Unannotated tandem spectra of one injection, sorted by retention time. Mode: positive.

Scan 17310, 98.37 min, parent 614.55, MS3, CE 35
180.137 5
198.375 4
278.199 25
296.113 5
333.649 4
334.278 56
337.206 6
352.253 100
473.522 2
516.400 17

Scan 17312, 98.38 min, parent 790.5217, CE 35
531.546 16
613.467 13
614.461 19
631.523 23
632.275 20
654.506 89
672.396 43
736.339 13
754.361 68
772.352 100

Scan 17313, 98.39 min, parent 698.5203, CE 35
403.198 13
523.302 46
527.544 20
548.463 16
573.794 20
613.143 13
614.258 24
632.511 25
663.995 13
681.508 100

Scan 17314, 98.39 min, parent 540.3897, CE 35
419.150 6
474.308 6
487.303 8
491.459 10
492.438 11
498.779 6
505.410 39
509.187 12
522.103 13
523.193 100

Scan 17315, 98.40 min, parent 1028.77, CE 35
686.693 41
698.772 35
702.514 33
716.379 32
717.672 100
718.869 40
734.704 56
900.816 27
967.719 30
969.552 29

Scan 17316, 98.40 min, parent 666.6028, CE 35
474.483 21
534.550 36
575.583 43
585.887 27
603.771 27
610.463 88
618.541 23
631.535 32
648.229 100
649.049 78

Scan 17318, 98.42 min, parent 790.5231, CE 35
531.470 10
613.633 13
614.463 11
631.931 37
632.583 15
654.625 50
672.311 39
736.533 11
754.357 63
772.481 100

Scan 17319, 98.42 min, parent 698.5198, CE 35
369.106 33
450.078 36
507.087 61
547.707 48
595.049 79
613.952 65
627.529 41
646.305 40
674.271 31
681.384 100

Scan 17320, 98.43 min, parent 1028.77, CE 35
684.595 52
698.523 54
700.619 35
701.568 54
702.481 62
716.682 100
717.518 66
718.618 90
734.591 30
980.050 49

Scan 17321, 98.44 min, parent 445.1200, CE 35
341.080 15
358.718 2
426.210 3
427.330 3
429.097 100

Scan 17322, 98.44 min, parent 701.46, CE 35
332.938 20
335.314 21
407.241 22
561.491 27
587.420 29
597.580 18
601.692 100
603.561 28
682.821 31
683.430 38

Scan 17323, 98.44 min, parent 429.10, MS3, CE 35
341.152 100
358.602 11
359.244 3

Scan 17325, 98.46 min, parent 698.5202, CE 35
349.408 100
350.354 50
511.508 58
546.526 58
556.892 39
595.582 79
611.652 37
613.271 52
649.462 46
650.072 53

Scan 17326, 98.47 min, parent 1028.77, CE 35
583.572 37
684.618 29
697.860 29
699.486 28
702.876 26
703.579 72
717.068 31
718.585 45
719.700 100
1010.366 43

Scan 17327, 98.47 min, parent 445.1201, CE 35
341.168 11
426.291 4
427.340 3
429.052 100

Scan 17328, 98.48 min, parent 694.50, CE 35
607.454 5
663.340 100
676.460 2

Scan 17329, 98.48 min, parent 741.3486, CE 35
255.061 100
472.091 3
495.695 3
503.557 4
569.650 4
666.482 6
679.041 4
696.926 4
722.888 11
723.795 8

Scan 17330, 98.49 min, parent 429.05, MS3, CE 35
341.138 100
358.569 14

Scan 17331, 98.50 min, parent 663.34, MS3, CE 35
495.371 8
551.371 59
607.389 100

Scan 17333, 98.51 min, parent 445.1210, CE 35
341.056 14
385.177 2
427.333 7
428.995 100

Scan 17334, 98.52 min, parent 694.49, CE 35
513.512 2
607.327 2
651.675 2
663.400 100
676.344 8

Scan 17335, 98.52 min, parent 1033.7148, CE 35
563.314 5
603.580 4
702.635 8
703.567 100
704.545 6
720.891 11
721.593 56
737.599 5
893.969 5
979.475 4

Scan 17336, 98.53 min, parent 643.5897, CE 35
314.189 10
335.308 17
372.652 14
429.032 10
463.034 10
526.493 15
543.531 14
551.130 11
608.191 16
625.371 100

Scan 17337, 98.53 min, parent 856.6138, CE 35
485.351 98
498.173 70
502.367 97
563.507 100
656.084 82
680.942 73
687.981 96
726.832 74
813.764 66
838.255 65

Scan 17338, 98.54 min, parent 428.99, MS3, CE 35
341.131 100
358.722 12

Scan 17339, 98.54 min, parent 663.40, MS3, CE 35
495.301 6
551.346 40
607.358 100

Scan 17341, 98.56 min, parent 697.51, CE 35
486.801 32
507.222 32
523.591 27
539.448 16
546.406 24
594.596 18
644.098 22
650.968 20
666.523 100
679.372 56

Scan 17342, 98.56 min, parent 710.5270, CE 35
463.408 71
525.316 38
531.515 36
543.421 100
545.389 69
563.348 27
625.568 48
643.555 74
661.254 33
692.340 48

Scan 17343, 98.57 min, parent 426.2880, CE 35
141.115 13
145.051 14
165.971 51
332.204 16
364.417 12
370.074 12
380.301 50
394.166 19
408.333 100
409.131 12

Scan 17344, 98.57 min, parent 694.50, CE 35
607.343 5
663.434 100
676.265 2

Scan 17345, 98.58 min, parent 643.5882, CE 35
501.230 10
545.386 22
555.380 11
557.738 17
569.403 10
580.699 11
594.570 13
597.655 10
625.546 100
626.342 12

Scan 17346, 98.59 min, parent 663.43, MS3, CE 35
495.642 2
551.378 53
607.360 100

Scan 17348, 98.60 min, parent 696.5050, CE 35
416.235 25
531.878 35
585.558 27
613.479 43
627.048 66
645.631 33
662.290 27
663.307 100
666.389 24
681.556 71

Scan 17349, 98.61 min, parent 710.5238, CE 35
463.357 93
525.392 55
543.530 100
545.491 73
561.400 75
625.444 91
643.468 75
661.391 37
664.509 49
692.515 79

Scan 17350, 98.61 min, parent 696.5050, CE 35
358.411 35
544.394 19
569.676 30
637.804 38
644.537 100
648.453 17
665.336 18
666.316 53
678.936 60
679.652 73

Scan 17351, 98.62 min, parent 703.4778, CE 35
317.257 23
391.324 29
392.248 33
409.483 40
410.260 22
545.370 55
585.591 22
588.635 21
604.520 51
685.534 100

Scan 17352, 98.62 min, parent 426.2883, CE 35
243.306 18
263.120 21
270.176 10
281.193 20
315.015 12
332.029 14
338.276 10
390.822 20
395.224 22
408.190 100

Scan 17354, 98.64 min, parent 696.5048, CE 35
349.245 68
405.272 77
557.342 90
573.483 100
625.386 66
631.833 69
652.244 66
663.527 93
667.529 81
680.369 73

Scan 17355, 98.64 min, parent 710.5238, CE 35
445.467 22
449.500 28
463.335 78
525.494 29
543.483 100
545.503 69
625.551 51
643.535 65
664.241 33
692.506 48

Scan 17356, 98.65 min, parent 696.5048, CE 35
452.805 24
517.367 30
525.333 29
546.158 42
553.562 28
616.486 24
628.692 100
644.722 60
666.552 18
679.641 67

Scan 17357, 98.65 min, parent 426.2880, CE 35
166.115 12
272.849 4
295.342 4
323.296 5
332.241 8
365.428 13
376.381 4
380.355 9
408.112 100
409.149 8

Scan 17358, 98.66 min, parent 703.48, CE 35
373.421 70
391.444 38
409.404 49
545.625 36
576.216 46
589.563 36
603.478 67
667.474 39
684.762 56
685.419 100

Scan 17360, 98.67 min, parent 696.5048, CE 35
372.284 34
419.951 69
446.386 65
463.396 38
527.005 100
542.005 43
557.501 43
561.554 47
610.051 53
663.523 34

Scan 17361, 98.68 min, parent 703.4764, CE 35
353.311 23
373.201 32
390.395 28
391.382 49
463.162 25
567.282 29
589.454 25
602.485 25
603.557 59
685.441 100

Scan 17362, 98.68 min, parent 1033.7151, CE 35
465.347 3
589.429 3
603.556 4
702.754 10
703.655 100
704.711 10
721.557 52
722.602 6
933.784 3
951.097 3

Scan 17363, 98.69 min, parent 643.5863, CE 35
277.128 12
341.315 11
371.887 12
447.423 10
528.348 13
545.474 15
553.519 11
585.459 13
599.420 10
625.408 100

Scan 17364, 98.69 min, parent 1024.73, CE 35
479.264 26
549.365 37
694.690 31
712.636 100
772.166 56
872.063 66
890.753 59
982.037 55
993.438 31
1006.396 99

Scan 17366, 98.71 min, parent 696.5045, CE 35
405.489 9
543.640 23
545.454 9
608.546 9
643.388 19
660.015 8
664.426 80
665.359 100
668.924 8
678.680 7

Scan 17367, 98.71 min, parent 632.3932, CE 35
491.462 36
613.869 6
614.469 100

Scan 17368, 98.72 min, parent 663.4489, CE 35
495.272 5
551.253 56
607.406 100
645.221 2

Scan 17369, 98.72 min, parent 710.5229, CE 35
268.901 18
505.509 37
521.413 19
545.529 81
626.909 33
627.591 43
645.524 46
659.564 21
677.401 100
694.731 26

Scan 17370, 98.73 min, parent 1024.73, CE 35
559.725 37
676.175 96
683.628 59
697.317 47
713.434 58
788.039 39
936.605 94
960.737 49
1006.569 100
1007.473 53

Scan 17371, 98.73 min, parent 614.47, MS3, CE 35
180.192 6
242.028 5
253.942 4
278.174 42
296.215 8
334.219 80
337.441 6
352.305 100
516.548 22
596.417 13

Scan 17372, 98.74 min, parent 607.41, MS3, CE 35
495.374 30
550.827 4
551.450 100

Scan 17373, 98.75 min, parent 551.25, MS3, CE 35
495.307 100

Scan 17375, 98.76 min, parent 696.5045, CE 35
449.269 14
463.493 11
543.444 10
545.409 17
625.417 10
660.874 11
661.594 19
664.439 100
665.537 76
678.302 16

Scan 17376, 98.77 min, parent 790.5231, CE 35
491.350 8
613.724 11
614.569 22
631.550 16
632.459 32
654.339 56
672.309 32
736.373 9
754.431 79
772.347 100

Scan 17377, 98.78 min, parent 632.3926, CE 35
491.452 29
614.421 100

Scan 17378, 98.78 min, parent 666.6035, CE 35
196.013 35
288.243 45
426.857 30
461.661 39
525.272 39
553.654 100
554.477 27
613.367 28
617.255 62
648.827 62

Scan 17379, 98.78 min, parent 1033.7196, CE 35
647.391 2
703.568 100
705.539 3
721.542 41
738.774 6
893.631 4
897.369 5
933.905 5

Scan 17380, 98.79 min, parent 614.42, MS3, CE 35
180.126 6
278.206 23
296.205 12
334.201 90
337.167 4
352.219 100
488.389 3
516.609 8
558.576 3
596.321 5

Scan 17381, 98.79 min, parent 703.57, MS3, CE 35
353.422 23
391.675 15
393.356 13
409.618 13
483.413 26
545.479 20
563.483 48
589.575 52
603.570 100
647.581 13

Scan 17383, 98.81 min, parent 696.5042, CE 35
445.311 11
449.511 11
543.555 20
597.583 9
607.664 14
609.471 11
643.463 41
664.374 54
665.431 100
678.568 45

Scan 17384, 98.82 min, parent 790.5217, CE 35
491.486 8
613.696 20
614.533 13
631.648 16
632.396 40
654.480 32
672.205 26
736.393 8
754.352 73
772.376 100

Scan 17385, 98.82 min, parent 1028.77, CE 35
634.451 33
697.913 25
699.673 35
701.452 30
702.650 22
703.902 35
716.811 100
717.697 26
941.246 21
1010.774 23

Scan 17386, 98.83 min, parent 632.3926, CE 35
491.411 38
613.844 9
614.529 100

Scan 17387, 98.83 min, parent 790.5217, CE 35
614.447 23
632.396 31
633.411 22
655.417 30
737.104 17
754.912 42
755.636 37
772.602 30
773.487 100
774.387 17

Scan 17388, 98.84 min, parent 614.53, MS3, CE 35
180.097 5
198.290 9
278.240 15
296.132 9
334.263 74
337.200 6
352.276 100
516.591 17
572.104 2
596.612 6

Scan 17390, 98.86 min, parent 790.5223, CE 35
613.530 12
614.432 24
631.781 25
632.488 22
654.539 27
672.251 13
736.627 10
753.822 7
754.469 100
772.449 67

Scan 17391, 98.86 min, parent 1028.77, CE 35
374.209 33
547.465 38
699.646 100
700.538 55
701.605 73
702.477 31
717.398 57
735.735 32
916.863 39
1010.949 31

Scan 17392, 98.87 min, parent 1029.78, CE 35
353.736 10
577.932 12
699.627 100
701.615 50
703.632 52
715.588 16
717.555 75
733.951 12
735.571 21
929.401 16

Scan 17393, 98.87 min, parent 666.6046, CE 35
291.359 20
377.904 19
575.208 27
609.444 23
610.606 29
617.276 100
630.487 39
648.388 63
649.001 56
649.792 23

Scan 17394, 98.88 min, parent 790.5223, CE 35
614.412 14
615.519 14
632.282 27
633.156 27
655.611 17
673.409 11
754.648 22
755.520 83
772.507 14
773.466 100

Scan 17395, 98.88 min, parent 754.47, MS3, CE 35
456.401 3
491.574 9
613.593 100
642.606 3
711.589 6
736.735 18

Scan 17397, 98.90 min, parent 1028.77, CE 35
644.333 47
686.232 54
698.451 45
701.416 100
704.175 50
719.053 65
773.495 57
941.725 35
978.737 55
1000.827 61

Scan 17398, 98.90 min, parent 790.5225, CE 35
614.509 17
633.315 53
654.544 16
655.497 26
673.333 26
737.642 17
755.234 95
756.284 17
772.368 16
773.482 100

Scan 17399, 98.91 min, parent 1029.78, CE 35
685.625 29
699.741 100
701.571 75
703.497 77
717.760 99
719.543 20
735.676 43
915.803 21
929.744 23
941.938 21

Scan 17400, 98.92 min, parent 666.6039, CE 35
440.369 29
536.531 41
545.709 48
554.299 30
599.155 55
610.328 100
617.884 42
630.517 29
648.242 40
649.003 25

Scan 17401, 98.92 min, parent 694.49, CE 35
607.458 7
663.454 100
676.681 2

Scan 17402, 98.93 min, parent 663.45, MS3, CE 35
495.289 2
551.406 62
607.402 100

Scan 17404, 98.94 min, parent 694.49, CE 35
283.344 3
545.731 2
607.398 6
663.510 100
676.383 3

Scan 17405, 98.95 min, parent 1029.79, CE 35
685.529 16
699.627 74
701.633 49
703.628 82
704.836 25
717.520 100
915.869 24
929.961 34
944.915 13
1012.027 15

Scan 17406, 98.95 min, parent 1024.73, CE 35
293.188 47
680.372 100
699.532 49
714.671 56
717.734 57
796.498 33
838.532 31
939.095 94
981.452 63
1007.273 54

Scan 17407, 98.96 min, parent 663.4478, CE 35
495.396 5
551.355 52
607.306 100

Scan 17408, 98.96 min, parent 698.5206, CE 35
349.175 37
373.430 22
471.924 20
487.406 21
506.422 18
527.593 46
599.819 15
613.416 16
655.527 16
681.334 100

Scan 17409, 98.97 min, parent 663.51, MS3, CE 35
495.388 4
551.261 54
607.353 100

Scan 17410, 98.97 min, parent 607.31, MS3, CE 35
495.342 23
551.275 100
551.881 5

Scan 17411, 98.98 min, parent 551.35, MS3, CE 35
495.381 100

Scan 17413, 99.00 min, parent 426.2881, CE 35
179.144 11
332.221 13
339.225 13
377.143 21
379.788 15
385.325 22
394.105 8
395.223 17
407.993 100
409.248 16

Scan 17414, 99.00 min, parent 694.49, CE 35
607.373 4
663.353 100

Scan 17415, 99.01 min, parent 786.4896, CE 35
545.382 10
627.434 23
628.501 3
645.534 18
668.496 100
681.362 3
686.518 2
725.356 4
750.541 32
768.372 52

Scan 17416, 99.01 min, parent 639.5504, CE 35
387.349 17
389.256 97
457.301 52
513.319 100
530.571 19
587.042 16
593.183 27
595.262 21
611.454 37
621.675 66

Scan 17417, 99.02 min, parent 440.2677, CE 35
267.117 14
383.258 17
384.248 32
391.178 17
396.009 16
405.081 20
409.014 15
421.445 42
422.272 100
423.136 15

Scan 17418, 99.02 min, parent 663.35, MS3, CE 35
495.459 4
551.402 49
607.413 100

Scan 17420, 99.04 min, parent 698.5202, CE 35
367.755 43
405.423 52
545.397 64
627.785 67
645.605 66
663.469 97
679.296 100
680.203 67
680.969 55
681.595 64

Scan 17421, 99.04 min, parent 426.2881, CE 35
204.091 11
301.718 11
316.329 8
391.322 11
395.224 36
398.235 9
407.002 16
408.050 100
408.754 11
409.360 34

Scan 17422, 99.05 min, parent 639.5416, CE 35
369.092 4
371.281 6
389.210 17
406.310 4
407.170 4
439.448 100
457.029 31
513.498 27
611.538 6
621.495 13

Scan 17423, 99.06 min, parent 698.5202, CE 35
349.229 35
404.907 28
463.668 20
475.467 18
524.388 22
527.421 98
613.597 38
646.545 22
668.457 20
681.467 100

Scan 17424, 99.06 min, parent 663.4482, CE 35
495.410 6
551.260 50
607.405 100
645.625 5

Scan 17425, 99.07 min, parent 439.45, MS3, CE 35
178.862 6
186.992 35
204.909 5
213.217 4
215.427 5
223.252 12
242.769 9
312.889 5
330.842 8
423.499 100

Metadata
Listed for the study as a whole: food metagenome, blank sample
Mass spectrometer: LTQ-FT (Thermo Fisher Scientific)
This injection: food: Tofu; organism: food metagenome
Project: Untargeted metabolome analysis of foods using LC-MS (1)
